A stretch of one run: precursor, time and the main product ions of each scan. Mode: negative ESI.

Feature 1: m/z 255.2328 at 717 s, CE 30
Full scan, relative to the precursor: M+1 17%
87.0086:1 255.2325:100

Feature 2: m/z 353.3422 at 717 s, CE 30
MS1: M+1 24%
353.2535:1 353.3424:100

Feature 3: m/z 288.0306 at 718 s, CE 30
59.0138:100 185.9624:3 203.9736:9 227.9728:11 228.9801:4

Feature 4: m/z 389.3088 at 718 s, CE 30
59.0138:100 87.0093:6 107.0621:5 299.1819:9

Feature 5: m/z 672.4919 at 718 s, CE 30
73.9898:83 184.7804:84 259.2222:88 295.1357:100 345.0230:88 347.8316:81 403.9218:79

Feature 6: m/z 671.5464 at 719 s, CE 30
73.8352:83 84.0108:100

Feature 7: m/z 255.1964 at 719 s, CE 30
255.1237:1 255.1608:2 255.1968:13 255.2324:100 255.2598:1 255.2695:1

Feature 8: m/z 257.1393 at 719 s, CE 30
51.0468:28 57.0348:27 59.0141:34 87.0090:66 153.0918:34 257.1417:100

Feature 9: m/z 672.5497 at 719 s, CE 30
289.8795:87 373.7793:100 644.1678:81

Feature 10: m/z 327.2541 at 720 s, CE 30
59.0139:51 101.1053:15 309.2438:18 327.2562:100

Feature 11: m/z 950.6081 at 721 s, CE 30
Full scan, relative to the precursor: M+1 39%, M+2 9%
102.4115:6 105.5110:5 141.0169:100 197.2104:6 232.5440:6 447.5750:5

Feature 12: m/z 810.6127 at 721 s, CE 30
241.2174:36 279.2334:8 281.2486:8 283.2654:10 287.2876:30 288.2929:100 303.2334:12 304.2383:10 305.2443:9 737.5789:29

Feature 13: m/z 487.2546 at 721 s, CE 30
59.0138:100 59.7370:25 61.1980:21 61.7887:20 87.0087:30 97.6271:20 159.4672:20 250.4785:22 281.9679:22

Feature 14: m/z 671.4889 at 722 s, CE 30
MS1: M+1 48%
89.1620:100 93.1761:91 241.8189:89

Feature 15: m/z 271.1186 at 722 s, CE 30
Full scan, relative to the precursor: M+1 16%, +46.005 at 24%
59.0140:42 87.0091:52 143.9858:26 163.9605:24 213.1513:30 225.1857:32 271.1207:100

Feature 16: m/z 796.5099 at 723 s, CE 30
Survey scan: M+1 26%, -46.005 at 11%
255.2309:25 279.2330:65 281.2136:6 281.2497:25 282.2533:19 283.2630:19 305.2486:100 306.2518:51 307.2555:15 714.5081:10

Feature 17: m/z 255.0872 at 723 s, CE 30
87.0084:100

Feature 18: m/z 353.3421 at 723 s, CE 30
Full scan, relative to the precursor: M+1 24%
69.9282:2 353.3436:100

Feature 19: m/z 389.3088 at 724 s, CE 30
57.0347:4 59.0138:100 87.0093:8 126.9812:5

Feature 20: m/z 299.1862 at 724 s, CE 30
59.0139:82 87.0090:60 299.1893:100

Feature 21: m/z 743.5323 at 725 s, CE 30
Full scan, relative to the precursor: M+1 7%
80.0651:5 267.2335:57 268.2349:37 279.2329:61 280.2364:100 281.2436:71 282.2505:41 283.2559:19 284.2599:7 480.2981:6

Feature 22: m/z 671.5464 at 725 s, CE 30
71.0609:100 108.8648:99

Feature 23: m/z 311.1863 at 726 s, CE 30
223.2076:100

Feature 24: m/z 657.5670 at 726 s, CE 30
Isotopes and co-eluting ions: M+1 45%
130.1572:66 327.7731:100

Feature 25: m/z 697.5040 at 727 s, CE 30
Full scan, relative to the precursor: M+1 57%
101.4382:69 112.8263:72 275.2839:83 374.8990:89 671.9603:100

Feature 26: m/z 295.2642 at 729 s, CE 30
105.3197:15 116.1168:14 295.2662:100

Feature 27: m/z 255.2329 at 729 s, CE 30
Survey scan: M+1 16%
151.0765:1 255.2322:100

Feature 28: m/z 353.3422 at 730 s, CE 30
231.2618:15 343.1149:15 353.3474:100

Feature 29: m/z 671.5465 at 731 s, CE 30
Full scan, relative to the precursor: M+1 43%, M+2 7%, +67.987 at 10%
71.9905:91 190.0499:85 392.0276:100 472.5721:85 513.2305:94

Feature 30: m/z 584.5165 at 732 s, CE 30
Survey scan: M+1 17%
61.9884:100 159.0829:46 231.0826:40 242.0332:47 337.2864:42 343.1006:41 377.7076:48 384.1765:40 434.9769:42 480.5311:39

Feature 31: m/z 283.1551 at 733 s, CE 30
83.0500:99 283.1574:100

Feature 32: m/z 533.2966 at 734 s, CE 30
59.0139:100 65.2201:46 69.6870:49 72.2648:50 113.0610:54 124.4419:60 171.0742:49

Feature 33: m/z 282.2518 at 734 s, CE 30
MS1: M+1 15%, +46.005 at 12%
92.8796:8 132.7907:8 282.2528:100

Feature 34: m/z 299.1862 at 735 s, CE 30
59.0140:80 87.0092:76 97.0666:23 99.0460:34 213.1493:25 228.2549:24 263.9660:23 299.1891:100

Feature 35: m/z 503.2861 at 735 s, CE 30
59.0138:100 79.0134:33 157.1475:39 246.8193:30 483.5756:33

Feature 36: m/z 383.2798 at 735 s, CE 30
59.0135:65 107.0583:61 279.9821:57 383.2773:100

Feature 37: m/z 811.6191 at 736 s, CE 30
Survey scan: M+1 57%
224.0718:5 241.2172:35 267.2321:6 288.2922:100 288.3296:9 289.2950:6 310.3086:5 449.0460:5 737.5850:22 797.0609:5

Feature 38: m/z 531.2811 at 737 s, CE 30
59.0139:100 87.0086:59 394.6806:40

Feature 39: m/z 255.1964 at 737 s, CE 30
91.0838:5 255.1969:100

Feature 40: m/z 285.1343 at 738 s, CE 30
59.0139:100

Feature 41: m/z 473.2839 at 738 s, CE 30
59.0139:30 87.0089:8 455.8152:7 473.2821:100

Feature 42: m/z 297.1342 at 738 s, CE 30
280.8692:100

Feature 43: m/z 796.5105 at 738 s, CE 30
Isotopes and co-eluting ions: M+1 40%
142.1730:4 180.1534:4 267.2330:100 305.2495:9 379.6682:4 420.7581:5 714.5055:24

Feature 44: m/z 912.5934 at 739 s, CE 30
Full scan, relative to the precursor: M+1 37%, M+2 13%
107.0369:3 141.0168:100 142.0401:3 267.2332:5 281.2503:7 345.1919:3 424.8720:3 756.5463:4

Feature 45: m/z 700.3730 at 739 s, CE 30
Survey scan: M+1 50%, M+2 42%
246.8386:15 359.1846:100 458.8640:16 665.1194:17

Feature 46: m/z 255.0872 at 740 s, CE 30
71.0222:100

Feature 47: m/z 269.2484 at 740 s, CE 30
98.9488:10 269.2495:100

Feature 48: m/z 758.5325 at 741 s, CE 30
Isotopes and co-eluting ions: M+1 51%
253.2191:5 267.1964:3 267.2330:100 268.2362:36 268.2670:4 269.2412:10 281.2488:70 282.2519:59 283.2600:38 518.1523:3

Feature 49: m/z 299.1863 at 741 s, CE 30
57.0349:32 59.0140:96 87.0089:52 142.9141:32 299.1891:100

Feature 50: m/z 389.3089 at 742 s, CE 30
55.5498:6 59.0138:100 74.8758:7 87.9730:7 186.2850:5

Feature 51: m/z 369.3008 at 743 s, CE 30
59.0141:36 59.6780:31 73.7457:31 107.8377:28 128.7268:26 356.4456:29 369.2988:100

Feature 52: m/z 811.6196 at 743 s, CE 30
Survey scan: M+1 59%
116.0249:7 241.2173:30 250.7793:6 268.9043:7 288.2930:100 288.3305:8 514.6102:5 557.1104:6 737.5853:23

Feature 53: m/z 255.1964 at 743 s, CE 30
50.9357:5 255.1971:100

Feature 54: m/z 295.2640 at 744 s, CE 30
79.9359:12 295.2648:100

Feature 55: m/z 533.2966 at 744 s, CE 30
59.0138:100 79.0709:53 97.0658:62 216.0476:56 336.1108:62

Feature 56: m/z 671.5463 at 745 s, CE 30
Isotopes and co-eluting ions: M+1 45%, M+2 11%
231.1606:92 231.1907:79 284.0442:77 343.8705:82 462.0235:73 488.0932:100 547.9945:71

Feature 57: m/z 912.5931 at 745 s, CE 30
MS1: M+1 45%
141.0169:100 267.2338:3 281.2490:5 348.3684:3 421.8328:3 801.4268:3

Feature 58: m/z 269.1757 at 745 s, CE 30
168.8472:46 269.1777:100

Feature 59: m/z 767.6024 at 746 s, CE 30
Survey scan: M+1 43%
111.0454:100 118.1202:34 154.1645:37 189.9622:38 305.2500:95 462.1488:43 523.5459:72 653.6087:53

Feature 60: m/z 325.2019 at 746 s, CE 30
325.2003:43 325.2388:100 325.3153:72

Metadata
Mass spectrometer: Thermo Orbitrap ID-X Tribrid
Study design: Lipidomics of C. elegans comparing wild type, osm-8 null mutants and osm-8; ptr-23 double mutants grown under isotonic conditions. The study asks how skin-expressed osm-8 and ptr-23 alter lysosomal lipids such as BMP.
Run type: pooled QC
Method: negative mode lipidomics, C18
Sample: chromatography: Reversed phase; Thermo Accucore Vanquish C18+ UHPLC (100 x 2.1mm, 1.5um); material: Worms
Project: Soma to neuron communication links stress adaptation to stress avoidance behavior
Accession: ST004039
